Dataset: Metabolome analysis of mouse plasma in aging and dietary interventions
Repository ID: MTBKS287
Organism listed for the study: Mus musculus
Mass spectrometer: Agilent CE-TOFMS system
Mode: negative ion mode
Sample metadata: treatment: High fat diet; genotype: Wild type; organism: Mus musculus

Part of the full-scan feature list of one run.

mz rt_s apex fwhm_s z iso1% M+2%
60.836 1481 2.8e3 6 - - -
61.436 1481 2.0e3 8 - - -
60.247 1482 6.1e3 3 - - -
60.786 1482 3.0e3 3 - - -
94.018 1483 3.5e3 13 - - -
60.940 1483 2.6e3 7 - - -
61.559 1483 1.7e3 7 - - -
118.147 1483 2.1e3 5 - - -
121.419 1483 2.0e3 7 - - -
120.708 1485 3.2e3 5 - - -
121.381 1485 2.1e3 11 - - -
106.025 1485 1.7e3 6 - - -
194.984 1486 1.6e3 3 - - -
61.682 1486 1.6e3 3 - - -
94.015 1487 3.7e3 13 - - -
60.917 1487 2.8e3 9 - - -
122.052 1487 2.7e3 6 - - -
62.028 1487 2.4e3 9 - - -
61.828 1487 1.5e3 7 - - -
121.547 1488 1.8e3 8 - - -
61.336 1489 2.2e3 5 - - -
77.024 1489 1.7e3 6 - - -
60.143 1489 7.5e3 6 - - -
120.510 1489 4.0e3 8 - - -
61.222 1490 2.2e3 6 - - -
194.989 1490 1.9e3 6 - - -
682.024 1490 1.9e3 36 - - -
60.184 1491 6.8e3 17 - - -
60.446 1491 4.4e3 4 - - -
92.313 1491 2.8e3 12 - - -
134.044 1491 2.7e3 4 - - -
123.993 1491 1.7e3 7 - - -
60.116 1492 9.0e3 6 - - -
121.856 1493 1.4e3 4 - - -
60.464 1493 4.2e3 6 - - -
60.532 1493 3.9e3 5 - - -
118.299 1493 2.0e3 6 - - -
144.991 1493 1.6e3 11 - - -
60.292 1495 5.6e3 6 - - -
91.035 1495 1.4e3 4 - - -
96.969 1496 1.6e3 7 - - -
144.995 1496 1.5e3 5 - - -
61.408 1497 1.9e3 7 - - -
118.590 1497 1.7e3 4 - - -
120.236 1498 6.5e3 4 - - -
61.135 1498 2.8e3 7 - - -
123.994 1498 2.0e3 4 - - -
60.672 1499 3.4e3 3 - - -
120.958 1499 2.8e3 10 - - -
60.908 1499 2.6e3 5 - - -
194.984 1500 1.8e3 7 - - -
61.957 1500 1.3e3 4 - - -
61.417 1501 2.0e3 5 - - -
61.591 1501 1.8e3 5 - - -
59.900 1501 8.3e3 5 - - -
60.319 1501 5.3e3 8 - - -
120.715 1502 3.2e3 4 - - -
122.046 1502 2.6e3 7 - - -
106.025 1502 1.6e3 20 - - -
61.664 1502 1.5e3 3 - - -
61.532 1503 1.7e3 4 - - -
117.946 1503 1.5e3 5 - - -
58.852 1503 4.2e3 5 - - -
60.944 1503 2.6e3 5 - - -
61.308 1503 2.1e3 11 - - -
283.262 1503 1.7e3 176 - - -
121.599 1503 1.6e3 6 - - -
61.838 1504 1.4e3 9 - - -
119.988 1505 6.7e3 3 - - -
60.963 1505 2.5e3 7 - - -
118.546 1505 1.9e3 7 - - -
194.989 1505 1.5e3 12 - - -
61.938 1505 1.4e3 8 - - -
61.090 1507 3.2e3 6 - - -
120.792 1507 3.0e3 3 - - -
120.817 1507 2.8e3 7 - - -
194.984 1507 1.7e3 12 - - -
144.996 1507 1.4e3 13 - - -
61.884 1507 1.4e3 5 - - -
92.132 1507 8.7e3 7 - - -
60.491 1507 4.0e3 7 - - -
61.810 1507 1.4e3 8 - - -
92.190 1508 4.1e3 17 - - -
94.018 1508 3.7e3 10 - - -
60.808 1509 2.8e3 3 - - -
94.015 1509 3.8e3 28 - - -
118.628 1509 1.8e3 4 - - -
120.639 1510 3.3e3 4 - - -
77.022 1510 1.6e3 21 - - -
121.560 1511 1.8e3 8 - - -
121.688 1511 1.6e3 6 - - -
123.992 1512 1.9e3 8 - - -
61.683 1513 1.6e3 9 - - -
61.829 1513 1.5e3 9 - - -
60.672 1513 3.4e3 6 - - -
118.971 1513 1.7e3 5 - - -
60.482 1514 4.0e3 5 - - -
121.534 1514 1.8e3 5 - - -
92.593 1514 1.5e3 9 - - -
60.559 1515 3.9e3 7 - - -
123.989 1515 2.1e3 8 - - -
120.242 1515 6.2e3 13 - - -
58.829 1515 3.9e3 5 - - -
75.980 1515 2.0e3 39 - - -
122.046 1516 2.8e3 7 - - -
118.166 1516 2.1e3 9 - - -
121.971 1516 1.4e3 4 - - -
59.886 1517 8.7e3 8 - - -
60.645 1517 3.4e3 5 - - -
120.485 1517 4.2e3 3 - - -
121.412 1518 2.0e3 15 - - -
118.964 1518 1.7e3 5 - - -
120.173 1519 7.6e3 5 - - -
120.856 1519 2.7e3 10 - - -
60.437 1519 4.3e3 4 - - -
121.906 1520 1.3e3 5 - - -
58.892 1521 4.2e3 5 - - -
682.023 1521 1.8e3 39 - - -
144.991 1523 1.5e3 9 - - -
60.455 1523 4.5e3 7 - - -
60.881 1523 2.7e3 9 - - -
61.235 1523 2.3e3 8 - - -
121.457 1523 1.9e3 11 - - -
61.701 1523 1.6e3 5 - - -
77.997 1524 3.2e3 208 - - -
62.032 1524 2.6e3 6 - - -
118.793 1524 1.8e3 11 - - -
178.072 1524 1.3e3 35 - - -
134.043 1525 2.5e3 28 - - -
60.206 1526 6.7e3 14 - - -
60.247 1526 6.3e3 5 - - -
58.784 1526 4.4e3 9 - - -
61.500 1526 1.8e3 5 - - -
696.025 1526 1.4e3 24 - - -
61.172 1527 2.6e3 6 - - -
121.701 1527 1.7e3 7 - - -
77.023 1527 1.6e3 7 - - -
120.907 1527 2.8e3 10 - - -
121.163 1527 2.7e3 6 - - -
118.971 1527 1.9e3 3 - - -
194.989 1527 1.7e3 21 - - -
96.969 1527 1.4e3 11 - - -
89.026 1527 1.3e3 39 - - -
120.983 1529 2.6e3 9 - - -
134.047 1529 2.3e3 5 - - -
61.764 1529 1.5e3 5 - - -
92.131 1529 7.8e3 7 - - -
61.258 1531 2.2e3 6 - - -
61.089 1533 3.2e3 5 - - -
124.039 1533 1.4e3 8 - - -
61.399 1533 2.0e3 6 - - -
92.548 1534 1.6e3 8 - - -
119.988 1535 6.7e3 13 - - -
144.991 1535 1.4e3 3 - - -
61.563 1535 1.7e3 3 - - -
92.436 1536 2.0e3 5 - - -
121.329 1537 2.2e3 5 - - -
120.612 1537 3.8e3 9 - - -
58.847 1538 4.5e3 4 - - -
61.536 1538 1.8e3 7 - - -
60.184 1539 6.9e3 51 - - -
106.021 1539 1.7e3 8 - - -
144.995 1539 1.6e3 4 - - -
119.910 1540 8.0e3 4 - - -
120.530 1540 4.0e3 6 - - -
61.409 1540 2.0e3 7 - - -
121.984 1540 1.3e3 5 - - -
120.281 1541 5.7e3 10 - - -
61.938 1542 1.4e3 8 - - -
61.600 1543 1.6e3 4 - - -
134.047 1544 2.2e3 14 - - -
123.989 1544 1.7e3 5 - - -
61.650 1544 1.6e3 10 - - -
294.981 1544 1.3e3 44 - - -
59.949 1544 8.0e3 13 - - -
120.172 1544 7.7e3 11 - - -
118.400 1544 2.0e3 11 - - -
73.031 1544 1.4e3 162 - - -
118.577 1545 1.9e3 6 - - -
124.039 1546 1.5e3 18 3 41 -
106.025 1546 1.5e3 5 - - -
118.539 1546 1.9e3 7 - - -
61.545 1546 1.7e3 15 - - -
121.310 1548 2.2e3 5 - - -
121.380 1548 2.0e3 6 - - -
94.992 1548 1.4e3 21 - - -
92.131 1549 8.4e3 19 - - -
61.710 1549 1.5e3 5 - - -
61.892 1549 1.4e3 4 - - -
118.261 1550 2.2e3 9 - - -
92.425 1550 2.0e3 3 - - -
75.980 1550 1.9e3 21 - - -
118.927 1550 1.9e3 8 - - -
121.997 1550 1.4e3 9 - - -
60.347 1550 5.3e3 7 - - -
121.816 1550 1.5e3 8 - - -
60.166 1551 7.0e3 19 - - -
60.799 1552 2.9e3 8 - - -
91.035 1552 1.4e3 6 - - -
118.964 1552 1.8e3 11 - - -
